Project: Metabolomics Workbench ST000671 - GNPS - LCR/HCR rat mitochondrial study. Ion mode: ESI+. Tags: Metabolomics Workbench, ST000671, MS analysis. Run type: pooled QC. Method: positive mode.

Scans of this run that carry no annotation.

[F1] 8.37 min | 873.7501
```
> 815.7001	100
> 873.7618	27
> 786.5883	17
> 184.0729	17
> 814.5811	14
> 690.5883	5
> 59.0647	2
> 814.6188	1
```

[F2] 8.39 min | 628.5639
```
> 628.5629	100
> 411.3452	28
> 355.2899	26
> 383.3163	23
> 467.4138	11
> 467.3909	10
> 411.3532	6
> 411.3670	2
```

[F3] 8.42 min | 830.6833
```
> 184.0727	100
> 185.0784	13
> 771.5008	8
> 647.4949	8
> 813.6730	5
> 823.6705	5
> 771.4601	3
> 726.5348	3
```

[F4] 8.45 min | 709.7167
```
> 709.7149	100
> 604.6021	20
> 88.1126	18
> 622.6010	7
> 610.6036	4
> 622.6317	3
> 264.2635	2
> 594.5194	2
> 264.2803	2
> 650.6556	1
```

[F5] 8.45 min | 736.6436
```
> 369.3545	100
> 676.4620	74
> 701.5665	44
> 88.1150	34
> 631.6131	34
> 649.6155	25
> 676.5050	24
> 719.5587	22
> 683.5496	14
> 630.6043	7
> 273.2676	7
> 701.5425	6
> 186.0866	6
> 89.1127	5
> 336.1821	5
> 264.2611	4
> 264.2749	4
> 184.0733	4
> 688.5682	4
> 636.6317	3
> 431.2844	3
> 74.0964	2
```

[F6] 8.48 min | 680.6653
```
> 680.6673	100
> 607.3875	41
> 663.4628	40
> 663.4398	39
> 575.5031	38
> 383.3188	38
> 407.3157	36
> 381.2990	28
> 551.3244	20
> 59.0634	11
> 603.5334	11
> 369.3414	11
> 551.3399	10
> 547.4860	10
> 495.2594	10
> 263.2363	7
> 663.5748	7
> 439.2009	6
> 379.2863	6
> 565.5046	5
> 383.1375	4
> 607.4252	4
```

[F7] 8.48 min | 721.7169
```
> 604.6038	100
> 622.6216	45
> 721.7068	23
> 236.2365	23
> 370.3596	16
> 369.3458	15
> 661.5034	13
> 586.5936	9
> 369.3600	8
> 580.5360	8
> 323.2209	8
> 451.2217	6
> 264.2669	5
> 184.0712	5
> 147.1157	3
> 321.2188	3
> 686.5381	3
> 59.0639	3
> 59.0689	1
> 353.2258	1
```

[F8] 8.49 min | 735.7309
```
> 735.7338	100
> 88.1124	19
> 648.6337	18
> 718.5295	12
> 630.6224	10
> 618.6410	9
> 339.2897	9
> 59.0646	8
> 184.0708	7
> 630.6100	6
> 282.2818	6
> 630.5993	3
> 630.6348	3
> 648.6553	2
> 604.6091	2
```

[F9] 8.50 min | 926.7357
```
> 867.6315	100
> 629.4816	71
> 599.5049	48
> 627.4618	23
> 923.7603	18
> 293.2107	18
> 743.6642	12
> 601.5173	11
> 909.7348	9
> 891.7280	9
> 743.6200	8
> 631.4836	8
```

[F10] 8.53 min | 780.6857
```
> 780.6821	100
> 721.4753	11
> 100.1135	9
> 369.3439	4
> 481.3491	4
> 597.4871	3
> 763.6490	3
> 184.0753	2
> 597.4644	2
> 352.1967	2
> 727.6086	2
> 575.5029	1
> 389.3117	1
> 351.1582	1
> 351.1794	1
> 745.6355	1
```

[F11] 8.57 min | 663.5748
```
> 645.6371	100
> 663.5663	40
> 607.3907	34
> 551.3246	30
> 495.2601	28
> 369.3553	26
> 278.2864	15
> 279.2903	14
> 439.2011	14
> 562.4072	13
> 644.6249	12
> 576.4238	6
> 296.2975	6
> 440.3198	4
> 277.2194	4
> 627.6284	4
> 295.2211	3
> 645.5657	3
> 627.6111	3
> 295.2378	3
> 413.2427	3
> 383.1624	3
```

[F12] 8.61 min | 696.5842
```
> 369.3547	100
> 581.5398	26
> 679.5593	17
> 311.2227	11
> 679.5068	11
> 679.5915	11
> 623.3729	10
> 293.2092	9
> 581.5546	8
> 579.5308	5
> 579.5546	5
> 370.3453	4
```

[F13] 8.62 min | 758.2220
```
> 758.2218	100
> 281.0486	22
> 355.0688	19
> 184.0730	11
> 503.1049	10
> 221.0809	7
> 207.0306	3
> 415.0273	3
> 341.0230	2
> 429.0798	1
```

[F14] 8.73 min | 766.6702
```
> 766.6676	100
> 88.1140	15
> 184.0754	3
> 581.5421	3
> 577.5137	2
> 581.5632	1
> 186.0818	1
```

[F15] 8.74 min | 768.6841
```
> 768.6819	100
> 88.1133	12
> 627.5527	3
> 184.0736	3
> 282.2723	2
> 766.2007	2
> 579.5370	2
> 89.1169	1
> 495.4076	1
> 467.3689	1
> 389.2957	1
```

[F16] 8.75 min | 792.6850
```
> 792.6751	100
> 88.1119	12
> 607.5526	5
> 184.0725	5
> 385.2698	4
> 310.3189	4
> 310.3026	2
> 493.3686	2
> 733.4957	1
```

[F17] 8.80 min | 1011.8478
```
> 994.8480	100
> 650.5413	81
> 100.1147	71
> 863.6788	70
> 308.3003	14
```

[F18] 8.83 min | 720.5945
```
> 369.3549	100
> 579.5344	36
> 335.2240	27
> 703.5583	18
> 720.6027	14
> 579.5522	14
> 161.1368	7
> 391.2866	5
> 313.1466	5
> 207.2057	1
```

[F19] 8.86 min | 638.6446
```
> 638.6479	100
> 620.6246	43
> 620.6520	19
> 603.5492	15
> 339.2844	9
> 184.0753	7
> 284.2925	4
> 354.3725	2
```

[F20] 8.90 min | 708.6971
```
> 708.6946	100
> 575.5018	32
> 411.3466	28
> 435.3462	25
> 409.3310	17
> 59.0630	10
> 547.4683	9
> 463.3831	7
> 491.4104	6
> 603.5297	6
> 437.3582	5
> 632.6398	4
> 609.6317	3
> 519.4470	3
> 650.6248	2
> 465.3967	1
> 521.4594	1
> 263.2365	1
> 245.2248	1
> 264.2728	1
> 691.4390	1
> 608.6373	1
```

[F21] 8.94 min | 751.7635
```
> 751.7704	100
> 652.6550	56
> 88.1134	46
> 634.6470	30
> 102.1289	10
> 646.6561	6
> 282.2830	5
> 264.2706	5
> 383.2245	3
> 370.3593	3
> 351.2563	3
```

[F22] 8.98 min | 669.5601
```
> 369.3502	100
> 669.5627	94
> 301.2272	10
> 201.1459	8
> 135.1157	7
> 301.2069	7
> 257.2176	7
> 147.1202	3
> 191.1806	2
```

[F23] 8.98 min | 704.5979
```
> 369.3552	100
> 704.6047	53
> 669.5566	24
> 301.2131	8
> 147.1192	7
> 184.0771	5
> 367.3383	4
> 367.3539	4
> 185.0702	4
> 257.2311	3
> 217.1967	3
> 287.2651	2
> 219.2159	2
> 184.0681	2
> 177.1650	2
> 175.1531	2
> 669.5892	2
> 149.1335	1
```

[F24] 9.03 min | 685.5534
```
> 685.5504	100
> 467.4099	20
> 468.4139	14
> 440.3819	9
> 439.3790	9
> 411.3440	5
> 317.2034	5
> 412.3436	1
> 495.4369	1
> 299.1959	1
```

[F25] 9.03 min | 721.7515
```
> 370.3575	100
> 369.3531	68
> 721.7516	66
> 580.5347	36
> 59.0633	21
> 622.6368	13
> 88.1125	10
> 704.5742	9
> 686.6196	9
> 634.6443	9
> 335.2263	7
> 338.2739	6
> 147.1182	4
> 260.2397	4
> 258.2263	4
> 135.1177	4
> 215.1841	4
> 414.2719	3
> 95.0861	2
> 175.1478	2
> 162.1276	2
> 161.1264	2
```

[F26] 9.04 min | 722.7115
```
> 369.3505	100
> 722.7172	73
> 547.4783	29
> 59.0627	23
> 451.3816	19
> 425.3636	17
> 491.4150	16
> 575.5019	16
> 561.4800	15
> 370.3508	13
> 705.5864	13
> 671.5530	13
> 451.2149	12
> 371.3668	12
> 367.3341	12
> 463.3722	10
> 477.4218	9
> 705.5023	9
> 147.1190	8
> 623.6520	8
> 505.4435	7
> 203.1762	7
```

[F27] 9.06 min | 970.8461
```
> 970.8427	100
> 853.7308	5
> 845.5412	5
> 100.1127	5
> 905.6190	2
> 88.1110	1
> 59.0617	1
```

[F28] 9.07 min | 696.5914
```
> 369.3504	100
> 696.5842	63
> 581.5301	18
> 293.2090	13
> 311.2165	10
> 370.3521	8
> 243.2107	6
> 439.3854	4
> 233.2254	4
> 135.1238	3
> 678.6572	3
> 581.5485	3
> 215.1777	3
> 149.1385	2
> 135.1134	2
```

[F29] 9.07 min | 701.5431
```
> 701.5422	100
> 333.2043	18
> 603.5158	5
> 184.0753	2
```

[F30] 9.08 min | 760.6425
```
> 760.6414	100
> 184.0727	97
> 743.6161	16
> 599.4946	16
> 489.3901	15
> 463.3709	14
> 465.3957	14
> 758.1575	11
> 573.4858	10
> 543.4290	5
> 491.4092	5
> 124.9991	5
> 743.6408	5
> 185.0759	5
> 573.5070	4
> 487.3752	3
```

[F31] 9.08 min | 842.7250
```
> 782.5742	100
> 681.6572	93
> 100.1160	18
```

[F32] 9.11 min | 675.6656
```
> 640.6256	100
> 360.3531	22
> 675.6634	14
> 658.6335	3
```

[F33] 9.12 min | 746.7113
```
> 746.7201	100
> 688.5676	49
> 523.4680	43
> 184.0792	34
> 445.3806	26
> 88.1138	22
> 339.2960	17
> 369.3539	15
> 102.1379	9
> 102.1286	6
> 310.3102	5
```

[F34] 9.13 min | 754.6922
```
> 88.1131	100
> 551.5181	54
> 523.4637	42
> 523.4839	42
> 184.0747	20
> 245.2290	10
```

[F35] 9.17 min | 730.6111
```
> 369.3517	100
> 730.6064	40
> 695.5801	14
> 695.6077	11
> 219.2059	8
> 271.2475	5
> 184.0703	4
> 287.2715	4
> 273.2607	3
> 135.1143	3
> 695.5675	3
> 369.3779	3
> 161.1322	3
```

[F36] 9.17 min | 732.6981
```
> 732.6962	100
> 370.3550	14
> 184.0741	13
> 547.3277	11
> 547.3546	10
> 88.1138	9
> 697.5787	9
> 369.3549	9
> 177.1146	5
> 221.1557	3
> 133.0887	3
> 371.3622	2
> 337.2389	2
```

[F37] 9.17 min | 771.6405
```
> 711.5647	100
> 431.2870	81
> 352.2137	76
> 771.6501	70
> 709.5624	23
> 689.5646	23
> 491.2924	19
> 59.0653	13
```

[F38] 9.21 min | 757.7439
```
> 757.7448	100
> 100.1131	22
> 697.5868	19
> 337.2415	12
> 338.2453	10
> 83.0884	2
> 755.3466	2
> 696.5823	2
> 184.0762	2
> 360.3397	1
> 398.2977	1
> 637.5468	1
> 416.3124	1
```

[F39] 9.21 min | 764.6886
```
> 764.6874	100
> 579.5351	30
> 682.6411	18
> 682.6146	14
> 702.6038	13
> 100.1136	12
> 102.1274	5
> 681.6021	5
> 679.6109	4
> 704.6338	4
> 184.0728	4
> 467.4035	3
> 343.2528	2
> 425.3270	2
> 746.6805	2
> 345.2509	2
> 343.2436	1
> 705.4829	1
> 469.4063	1
> 466.4113	1
> 83.0905	1
> 253.2483	1
```

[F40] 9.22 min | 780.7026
```
> 745.6138	100
> 577.5176	67
> 721.4941	44
> 102.1322	39
> 698.5925	37
> 577.4952	29
> 88.1116	25
> 597.4905	24
> 597.5306	21
> 184.0737	21
> 640.6385	11
> 523.4731	10
> 100.1147	9
> 146.9802	4
```

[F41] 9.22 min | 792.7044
```
> 792.7023	100
> 756.5942	33
> 696.5627	12
> 732.5698	11
> 184.0739	10
> 369.3589	5
> 88.1106	5
> 100.1113	4
```

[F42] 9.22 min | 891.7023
```
> 891.7027	100
> 856.7476	39
> 574.4911	9
> 578.5203	8
> 573.4838	6
> 575.4995	6
> 600.5217	5
> 600.4966	5
> 855.7402	4
> 577.5208	3
> 599.4982	3
> 261.2260	2
> 576.4959	2
> 602.5352	1
> 855.7994	1
> 262.2312	1
> 609.4319	1
> 339.2922	1
> 602.5074	1
> 317.2292	1
> 317.2544	1
> 543.4604	1
```

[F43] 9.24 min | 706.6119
```
> 369.3499	100
> 671.5715	38
> 706.6025	25
> 367.3351	7
> 233.2220	3
> 303.2321	3
> 177.1622	3
> 135.1161	2
> 161.1296	2
> 229.1927	2
> 215.1745	2
> 313.2833	2
> 259.2431	2
> 243.2035	2
> 133.1027	1
> 273.2546	1
> 107.0870	1
```

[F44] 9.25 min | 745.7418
```
> 745.7311	100
> 88.1136	22
> 88.0773	11
> 370.3499	6
> 80.9456	3
> 57.0712	1
```

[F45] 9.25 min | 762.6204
```
> 680.6142	100
> 465.3949	44
> 491.4099	26
> 545.4597	25
> 573.4884	25
> 519.4404	19
> 463.3781	14
> 601.5204	13
> 184.0722	13
> 745.6533	7
> 702.5938	6
> 575.5082	6
> 517.4285	5
> 547.4672	5
> 467.4085	3
> 337.2762	2
> 727.6223	2
> 343.2526	1
```

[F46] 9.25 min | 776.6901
```
> 776.6806	100
> 716.4684	13
> 577.5145	12
> 88.1157	10
> 133.0845	7
> 369.3519	4
> 88.1102	3
> 369.3654	2
```

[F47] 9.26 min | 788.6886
```
> 184.0732	100
> 491.4034	48
> 571.4624	25
> 185.0745	20
> 599.4874	18
> 771.6229	16
> 489.4043	15
> 786.1480	13
> 100.1125	7
> 599.5134	6
> 599.5369	6
> 517.4228	5
> 186.0755	5
> 491.4271	4
```

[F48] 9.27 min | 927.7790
```
> 687.5649	100
> 537.3887	53
> 892.6944	33
> 892.7480	33
> 892.7190	27
> 867.5320	24
> 578.5139	22
> 910.5394	16
> 867.5703	16
> 59.0649	13
> 262.9743	13
> 88.1129	9
```

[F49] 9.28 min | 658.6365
```
> 658.6373	100
> 640.6279	81
> 369.3473	18
> 360.3590	15
> 253.9894	5
```

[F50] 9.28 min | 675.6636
```
> 640.6292	100
> 675.6652	16
> 360.3523	13
> 658.6365	3
> 281.2824	1
```

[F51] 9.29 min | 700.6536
```
> 700.6548	100
> 602.5161	33
> 580.5347	11
> 383.3413	5
> 370.3654	5
> 426.3766	2
```

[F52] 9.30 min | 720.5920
```
> 369.3521	100
> 720.5845	56
> 299.2039	8
> 147.1195	4
```

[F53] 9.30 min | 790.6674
```
> 790.6759	100
> 493.4090	7
> 575.5048	5
> 184.0757	4
> 88.1132	4
> 126.0922	3
```

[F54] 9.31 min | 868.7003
```
> 868.7110	100
> 578.5138	5
> 810.5904	5
```

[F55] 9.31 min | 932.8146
```
> 631.4929	100
> 633.5072	83
> 623.5023	47
> 605.5403	46
> 621.4788	40
> 613.4897	28
> 897.7253	27
> 293.2045	24
> 897.7448	23
> 621.4991	21
> 88.1131	21
> 293.2197	18
> 605.4733	14
> 632.5024	13
> 659.5464	11
> 605.5640	8
> 184.0759	8
> 915.7027	7
> 577.5365	5
> 59.0637	5
> 915.7698	5
> 815.7017	3
```

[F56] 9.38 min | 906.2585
```
> 906.2585	100
> 429.0859	16
> 355.0682	9
> 341.0157	5
> 221.0860	4
> 281.0512	4
> 623.5020	4
> 603.5330	3
> 207.0303	2
> 889.2485	2
> 503.1044	2
> 870.7817	1
> 649.5295	1
> 295.1025	1
> 400.9814	1
> 578.5376	1
> 577.5248	1
> 632.5140	1
> 267.0007	1
> 415.0425	1
> 285.2170	1
> 489.0425	1
```

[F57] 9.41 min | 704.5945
```
> 369.3491	100
> 319.2303	62
> 704.5876	61
> 687.5785	28
> 301.2205	11
> 184.0746	9
> 161.1329	3
```

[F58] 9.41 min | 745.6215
```
> 745.6240	100
> 604.5336	12
> 59.0636	3
> 184.0727	1
```

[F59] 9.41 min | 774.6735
```
> 774.6727	100
> 88.1142	12
> 184.0714	5
> 756.5620	4
> 551.5001	2
> 509.4604	2
> 689.5768	2
```

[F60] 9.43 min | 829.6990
```
> 829.7017	100
> 184.0743	11
> 646.5027	9
> 744.6065	7
> 770.4719	5
> 646.4777	4
> 59.0622	3
```

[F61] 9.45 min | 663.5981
```
> 369.3508	100
> 295.2280	27
> 277.2164	14
> 147.1174	3
> 161.1334	3
> 189.1649	2
> 179.1431	2
> 257.2301	2
> 135.1173	2
> 243.2116	2
> 259.2385	2
> 551.3461	2
> 607.3862	2
> 495.2726	2
> 215.1789	1
> 219.2079	1
> 576.4140	1
> 203.1803	1
> 121.1019	1
> 175.1470	1
> 247.2418	1
> 205.1958	1
```

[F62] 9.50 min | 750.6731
```
> 750.6695	100
> 88.1131	21
> 549.4922	9
> 477.3980	6
> 549.4733	4
> 715.6002	4
> 451.3853	3
> 479.4030	3
> 577.5065	2
```

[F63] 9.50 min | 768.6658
```
> 768.6716	100
> 184.0729	17
> 751.6401	15
> 151.0743	9
> 627.5388	7
> 203.1801	6
> 751.6762	6
> 109.1027	5
> 177.1639	4
> 149.1293	4
> 191.1032	3
> 95.0877	2
```
